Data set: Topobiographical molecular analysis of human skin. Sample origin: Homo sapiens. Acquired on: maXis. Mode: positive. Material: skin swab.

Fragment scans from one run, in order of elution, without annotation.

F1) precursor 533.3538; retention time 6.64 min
mass/charge | INTENSITY
--- | ---
163.0249 | 57
225.1637 | 53
315.1106 | 62
399.7148 | 57
406.7612 | 62
489.3140 | 80
494.8100 | 59
513.2839 | 53
531.3877 | 1000
533.3477 | 473

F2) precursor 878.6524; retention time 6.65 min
mass/charge | INTENSITY
--- | ---
133.0843 | 60
145.0184 | 46
177.1134 | 43
323.1871 | 44
861.6137 | 133
862.6361 | 83
864.6234 | 48
871.0601 | 46
873.5674 | 46
878.6407 | 1000

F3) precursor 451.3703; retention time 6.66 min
mass/charge | INTENSITY
--- | ---
133.0865 | 1000
134.0910 | 131
169.1936 | 226
177.1132 | 700
213.2196 | 138
239.1478 | 154
257.2502 | 244
283.1751 | 540
301.2725 | 160
407.3339 | 168

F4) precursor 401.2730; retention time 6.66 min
mass/charge | INTENSITY
--- | ---
126.0461 | 36
209.1494 | 35
223.1336 | 38
225.1517 | 36
255.2248 | 47
259.1599 | 38
331.2788 | 35
359.2135 | 46
398.7613 | 38
399.3077 | 1000

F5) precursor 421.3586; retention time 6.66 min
mass/charge | INTENSITY
--- | ---
133.0865 | 273
169.1937 | 47
177.1127 | 86
195.1226 | 52
221.1387 | 52
239.1507 | 232
257.2486 | 141
301.2749 | 49
407.3368 | 1000
408.3393 | 57

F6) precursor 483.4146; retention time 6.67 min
mass/charge | INTENSITY
--- | ---
131.0705 | 77
133.0862 | 215
177.1137 | 322
271.2622 | 122
283.1743 | 494
284.1776 | 136
465.3794 | 1000
466.3815 | 338
467.3889 | 118
481.2205 | 152

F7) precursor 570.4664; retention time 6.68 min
mass/charge | INTENSITY
--- | ---
133.0870 | 143
177.1129 | 115
221.1391 | 90
265.1649 | 59
371.2245 | 333
372.2321 | 64
553.4291 | 790
554.4324 | 209
555.4335 | 59
570.4582 | 1000

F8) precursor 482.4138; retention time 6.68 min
mass/charge | INTENSITY
--- | ---
133.0872 | 256
177.1108 | 207
183.2109 | 79
195.1268 | 79
221.1378 | 120
283.1756 | 568
284.1801 | 158
465.3793 | 1000
466.3799 | 503
467.3894 | 99

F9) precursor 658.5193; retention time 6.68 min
mass/charge | INTENSITY
--- | ---
133.0860 | 102
177.1122 | 39
183.2066 | 27
221.1336 | 39
283.2676 | 26
315.2897 | 32
459.2833 | 63
641.4828 | 210
642.4885 | 128
658.5101 | 1000

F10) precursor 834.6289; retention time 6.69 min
mass/charge | INTENSITY
--- | ---
133.0858 | 417
175.1003 | 329
267.1706 | 304
283.2616 | 1000
499.3518 | 291
639.3599 | 354
726.6738 | 304
817.5901 | 759
818.5899 | 873
831.5848 | 291

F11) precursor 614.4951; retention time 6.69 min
mass/charge | INTENSITY
--- | ---
133.0856 | 137
177.1152 | 127
255.2321 | 168
315.2971 | 135
325.2067 | 114
371.2266 | 135
415.2536 | 345
416.2525 | 117
597.4582 | 1000
598.4619 | 256

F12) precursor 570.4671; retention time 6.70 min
mass/charge | INTENSITY
--- | ---
133.0852 | 88
177.1126 | 61
221.1396 | 64
255.2299 | 118
315.2862 | 71
371.2273 | 275
553.4306 | 678
554.4367 | 169
555.4340 | 58
570.4591 | 1000

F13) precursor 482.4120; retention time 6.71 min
mass/charge | INTENSITY
--- | ---
133.0848 | 165
177.1106 | 212
183.2185 | 63
221.1391 | 92
265.1661 | 101
283.1772 | 549
284.1747 | 63
404.2255 | 62
465.3777 | 1000
466.3811 | 357

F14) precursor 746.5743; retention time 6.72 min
mass/charge | INTENSITY
--- | ---
133.0868 | 664
177.1119 | 345
204.1537 | 283
271.2644 | 327
327.2077 | 301
457.2197 | 451
547.3350 | 557
729.5385 | 1000
730.5436 | 814
738.9857 | 336

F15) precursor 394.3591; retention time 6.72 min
mass/charge | INTENSITY
--- | ---
117.0930 | 89
133.0859 | 184
151.0948 | 118
177.1095 | 214
183.2086 | 100
195.1230 | 1000
196.1271 | 306
353.1739 | 177
377.3270 | 823
378.3316 | 269

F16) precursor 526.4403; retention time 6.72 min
mass/charge | INTENSITY
--- | ---
133.0866 | 154
177.1108 | 151
221.1386 | 111
255.2342 | 97
271.2636 | 97
327.2024 | 674
328.2070 | 104
509.4048 | 1000
510.4108 | 408
511.4114 | 97

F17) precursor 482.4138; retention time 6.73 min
mass/charge | INTENSITY
--- | ---
133.0866 | 124
177.1141 | 231
183.2122 | 76
283.1751 | 871
284.1821 | 131
399.3088 | 182
400.3111 | 155
465.3781 | 1000
466.3816 | 240
467.3924 | 84

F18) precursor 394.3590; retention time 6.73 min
mass/charge | INTENSITY
--- | ---
127.1489 | 75
133.0873 | 152
151.0955 | 115
177.0339 | 83
177.1109 | 129
195.1226 | 1000
196.1294 | 212
353.1697 | 77
377.3258 | 688
378.3293 | 203

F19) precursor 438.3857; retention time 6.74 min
mass/charge | INTENSITY
--- | ---
133.0858 | 207
177.1105 | 147
183.2095 | 91
221.1371 | 103
239.1496 | 1000
240.1520 | 119
355.2829 | 89
356.2875 | 131
421.3510 | 974
422.3595 | 191

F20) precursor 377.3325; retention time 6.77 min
mass/charge | INTENSITY
--- | ---
109.1042 | 146
127.1489 | 146
128.0067 | 69
133.0867 | 393
151.0966 | 84
177.1105 | 122
183.2051 | 69
195.1240 | 1000
196.1278 | 174
281.2448 | 84

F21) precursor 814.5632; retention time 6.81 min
mass/charge | INTENSITY
--- | ---
255.2312 | 925
256.2364 | 256
283.2623 | 503
284.2682 | 157
584.5648 | 166
797.5256 | 202
805.0245 | 235
807.4919 | 130
807.9984 | 145
814.5529 | 1000

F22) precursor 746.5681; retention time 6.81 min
mass/charge | INTENSITY
--- | ---
133.0857 | 80
221.1355 | 82
283.2607 | 198
481.2623 | 60
547.3349 | 72
729.5403 | 204
739.4799 | 60
741.4554 | 130
744.4490 | 62
746.5602 | 1000

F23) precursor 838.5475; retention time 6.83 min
mass/charge | INTENSITY
--- | ---
131.0728 | 136
133.0873 | 323
283.2636 | 1000
284.2657 | 169
339.1668 | 99
834.6171 | 99
835.5527 | 221
835.6146 | 162
836.0496 | 346
836.5453 | 180

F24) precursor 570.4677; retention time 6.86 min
mass/charge | INTENSITY
--- | ---
133.0857 | 253
177.1120 | 230
221.1364 | 84
265.1608 | 87
283.1691 | 65
315.2894 | 94
371.2279 | 706
372.2288 | 114
553.4296 | 1000
554.4305 | 436

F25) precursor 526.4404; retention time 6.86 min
mass/charge | INTENSITY
--- | ---
133.0865 | 281
177.1140 | 88
239.1501 | 82
271.2609 | 114
283.1765 | 85
327.2013 | 633
328.2072 | 123
443.3338 | 144
509.4031 | 1000
510.4080 | 337

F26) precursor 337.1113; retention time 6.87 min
mass/charge | INTENSITY
--- | ---
95.0848 | 594
121.0980 | 625
151.9979 | 625
214.0251 | 625
217.0405 | 531
225.1009 | 687
295.1477 | 625
299.1299 | 656
313.1535 | 531
335.2456 | 1000

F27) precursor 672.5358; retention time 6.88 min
mass/charge | INTENSITY
--- | ---
115.1125 | 169
117.0912 | 78
173.1532 | 359
231.1938 | 219
249.2073 | 78
283.2591 | 78
289.2341 | 106
291.2146 | 112
655.4963 | 225
672.5257 | 1000

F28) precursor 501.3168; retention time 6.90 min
mass/charge | INTENSITY
--- | ---
133.0875 | 109
177.1141 | 87
221.1390 | 73
239.1509 | 230
271.2664 | 93
315.2925 | 109
421.3515 | 1000
422.3532 | 279
498.3622 | 81
499.3429 | 81

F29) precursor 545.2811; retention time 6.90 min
mass/charge | INTENSITY
--- | ---
161.0812 | 621
211.0947 | 594
234.0625 | 621
283.1824 | 621
309.2793 | 1000
355.2847 | 594
397.2937 | 838
498.4930 | 621
543.3110 | 810
543.3634 | 756

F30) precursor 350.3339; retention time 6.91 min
mass/charge | INTENSITY
--- | ---
101.0197 | 58
119.0865 | 113
133.0850 | 155
151.0963 | 1000
152.1004 | 163
183.2136 | 105
331.2701 | 95
332.2716 | 66
333.2994 | 337
334.3043 | 118

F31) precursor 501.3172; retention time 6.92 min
mass/charge | INTENSITY
--- | ---
133.0905 | 158
177.1119 | 301
227.2398 | 89
239.1479 | 430
271.2571 | 145
415.1913 | 111
421.3525 | 1000
422.3548 | 307
423.3568 | 140
499.3728 | 78

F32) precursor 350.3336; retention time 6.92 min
mass/charge | INTENSITY
--- | ---
107.0698 | 103
133.0857 | 159
149.1339 | 93
151.0966 | 1000
152.1001 | 103
183.2124 | 72
315.2799 | 64
331.2688 | 90
333.2977 | 375
334.3030 | 126

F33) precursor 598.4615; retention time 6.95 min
mass/charge | INTENSITY
--- | ---
107.0518 | 48
177.1103 | 121
221.1455 | 70
255.2311 | 1000
256.2370 | 243
278.8113 | 46
309.2740 | 49
387.3083 | 49
581.4253 | 220
582.4280 | 51

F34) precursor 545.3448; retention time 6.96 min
mass/charge | INTENSITY
--- | ---
133.0880 | 125
142.9372 | 140
177.1094 | 204
283.1767 | 419
309.2792 | 140
329.2100 | 115
465.3765 | 1000
466.3822 | 204
543.3515 | 111
545.3452 | 140

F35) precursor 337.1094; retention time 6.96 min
mass/charge | INTENSITY
--- | ---
98.9759 | 51
103.0600 | 58
200.1511 | 53
250.8416 | 44
271.1104 | 51
294.2945 | 51
317.1359 | 53
335.2547 | 35
335.2911 | 39
337.1047 | 1000

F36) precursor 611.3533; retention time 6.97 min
mass/charge | INTENSITY
--- | ---
133.0842 | 23
283.2574 | 29
487.3575 | 126
488.3667 | 37
509.4053 | 24
528.4339 | 31
531.3866 | 1000
532.3907 | 419
533.3937 | 73
597.4553 | 49

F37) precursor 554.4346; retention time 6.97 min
mass/charge | INTENSITY
--- | ---
177.1132 | 151
255.2324 | 1000
256.2386 | 157
261.1956 | 61
282.1287 | 100
516.8796 | 57
537.3962 | 271
538.4075 | 96
546.3590 | 140
554.4272 | 247

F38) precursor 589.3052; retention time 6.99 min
mass/charge | INTENSITY
--- | ---
177.1116 | 45
195.0639 | 33
271.2621 | 56
327.2036 | 35
469.3511 | 59
485.3503 | 36
509.4037 | 130
510.4067 | 35
546.3579 | 31
589.2992 | 1000

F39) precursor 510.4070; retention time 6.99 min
mass/charge | INTENSITY
--- | ---
133.0887 | 71
177.1168 | 114
232.1228 | 86
255.2299 | 1000
256.2343 | 243
271.2622 | 69
274.2160 | 69
486.8030 | 69
493.3727 | 263
508.3826 | 69

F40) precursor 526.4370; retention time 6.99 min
mass/charge | INTENSITY
--- | ---
133.0878 | 246
177.1139 | 133
221.1386 | 154
245.1373 | 104
271.2681 | 109
315.2887 | 281
327.2004 | 574
509.4037 | 1000
510.4062 | 426
526.4310 | 852

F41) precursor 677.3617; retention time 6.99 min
mass/charge | INTENSITY
--- | ---
133.0858 | 213
309.2792 | 208
310.1361 | 203
337.1100 | 208
365.1359 | 456
557.4037 | 1000
558.4061 | 550
573.4004 | 267
576.4112 | 272
675.4738 | 500

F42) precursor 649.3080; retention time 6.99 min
mass/charge | INTENSITY
--- | ---
133.0847 | 68
177.1121 | 81
221.1342 | 70
253.0423 | 74
309.2794 | 76
553.4280 | 186
554.4438 | 64
555.4540 | 74
570.4548 | 1000
571.4595 | 254

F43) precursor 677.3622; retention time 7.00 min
mass/charge | INTENSITY
--- | ---
133.0850 | 101
142.9377 | 110
177.1144 | 98
239.0881 | 91
265.0998 | 120
283.1124 | 137
365.1362 | 219
557.4023 | 1000
558.4077 | 393
575.4124 | 145

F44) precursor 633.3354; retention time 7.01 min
mass/charge | INTENSITY
--- | ---
177.1102 | 330
271.2607 | 286
333.2358 | 258
513.3739 | 1000
514.3738 | 302
553.4291 | 692
554.4357 | 264
630.2347 | 599
631.4080 | 352
631.4484 | 423

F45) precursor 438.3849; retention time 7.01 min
mass/charge | INTENSITY
--- | ---
133.0857 | 260
151.0971 | 65
177.1121 | 114
221.1375 | 134
227.2341 | 118
239.1489 | 439
271.2601 | 121
315.2874 | 139
421.3509 | 1000
422.3553 | 295

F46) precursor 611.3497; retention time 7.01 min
mass/charge | INTENSITY
--- | ---
102.0714 | 65
115.0752 | 70
163.0806 | 65
177.1174 | 102
263.0721 | 90
327.2023 | 87
526.4278 | 67
531.3851 | 1000
532.3904 | 356
533.3955 | 154

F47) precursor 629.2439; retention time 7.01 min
mass/charge | INTENSITY
--- | ---
133.0872 | 621
252.1721 | 392
253.2055 | 392
265.1723 | 365
277.0877 | 432
513.3718 | 1000
553.4267 | 703
622.9370 | 378
623.4307 | 838
627.3039 | 878

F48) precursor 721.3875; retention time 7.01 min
mass/charge | INTENSITY
--- | ---
117.0908 | 105
239.0854 | 110
309.1274 | 123
309.2757 | 97
557.4044 | 102
601.4270 | 1000
602.4277 | 411
603.4354 | 140
619.4352 | 125
620.4432 | 255

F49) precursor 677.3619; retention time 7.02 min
mass/charge | INTENSITY
--- | ---
177.1115 | 177
239.0875 | 291
243.1201 | 215
265.1009 | 177
365.1386 | 177
366.1384 | 192
557.4002 | 1000
558.4123 | 361
597.4567 | 488
598.4580 | 250

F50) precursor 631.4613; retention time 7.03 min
mass/charge | INTENSITY
--- | ---
133.0879 | 158
177.1107 | 128
261.1081 | 268
262.1139 | 143
313.2675 | 128
507.1993 | 143
553.4303 | 177
554.4346 | 132
585.3720 | 158
629.2380 | 1000

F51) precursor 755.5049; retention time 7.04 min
mass/charge | INTENSITY
--- | ---
183.1354 | 66
247.1524 | 69
388.0124 | 69
440.2427 | 71
658.5104 | 1000
659.5122 | 540
660.5262 | 119
663.4662 | 929
664.4708 | 90
753.5417 | 90

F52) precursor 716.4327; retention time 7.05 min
mass/charge | INTENSITY
--- | ---
133.0876 | 71
177.1133 | 57
309.2786 | 83
347.7479 | 55
353.2715 | 57
601.4319 | 55
619.4380 | 1000
620.4437 | 384
621.4469 | 99
622.4567 | 61

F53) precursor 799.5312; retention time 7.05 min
mass/charge | INTENSITY
--- | ---
177.1172 | 69
233.0665 | 118
309.2751 | 78
400.2696 | 80
427.2114 | 96
635.3947 | 78
702.5363 | 1000
703.5414 | 499
704.5392 | 85
707.4904 | 762

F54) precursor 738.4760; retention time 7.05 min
mass/charge | INTENSITY
--- | ---
124.0829 | 105
133.0835 | 156
298.8586 | 118
309.2799 | 139
331.1848 | 122
401.2307 | 114
658.5099 | 1000
659.5090 | 177
663.4675 | 127
736.4752 | 135

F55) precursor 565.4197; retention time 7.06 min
mass/charge | INTENSITY
--- | ---
133.0849 | 401
265.1725 | 234
514.3792 | 315
516.8546 | 279
517.3652 | 248
519.3348 | 243
519.8259 | 203
556.8988 | 1000
557.3972 | 437
559.8760 | 324

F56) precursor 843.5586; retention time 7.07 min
mass/charge | INTENSITY
--- | ---
134.0853 | 76
174.0102 | 76
323.2585 | 68
499.2822 | 68
746.5605 | 1000
747.5667 | 538
748.5539 | 156
751.5142 | 635
752.5104 | 85
841.9280 | 71

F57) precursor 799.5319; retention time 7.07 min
mass/charge | INTENSITY
--- | ---
303.2992 | 117
320.3142 | 139
325.2691 | 120
405.2287 | 105
421.1882 | 105
702.5347 | 1000
703.5428 | 306
704.5510 | 114
707.4876 | 784
708.4993 | 123

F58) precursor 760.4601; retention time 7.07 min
mass/charge | INTENSITY
--- | ---
177.1107 | 84
325.2823 | 99
326.9328 | 106
337.1122 | 84
340.8642 | 88
402.3424 | 131
663.4674 | 1000
664.4677 | 701
665.4717 | 230
753.0084 | 91

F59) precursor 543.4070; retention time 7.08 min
mass/charge | INTENSITY
--- | ---
102.0661 | 96
133.0863 | 250
492.3662 | 84
494.8434 | 132
497.3187 | 94
534.8856 | 1000
535.3904 | 322
535.8879 | 225
537.3622 | 332
537.8681 | 225

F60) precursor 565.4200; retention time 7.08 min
mass/charge | INTENSITY
--- | ---
124.0818 | 280
133.0843 | 640
514.3722 | 360
514.8750 | 320
539.4182 | 380
556.8973 | 1000
557.3978 | 710
557.9018 | 360
559.3795 | 370
559.8768 | 420
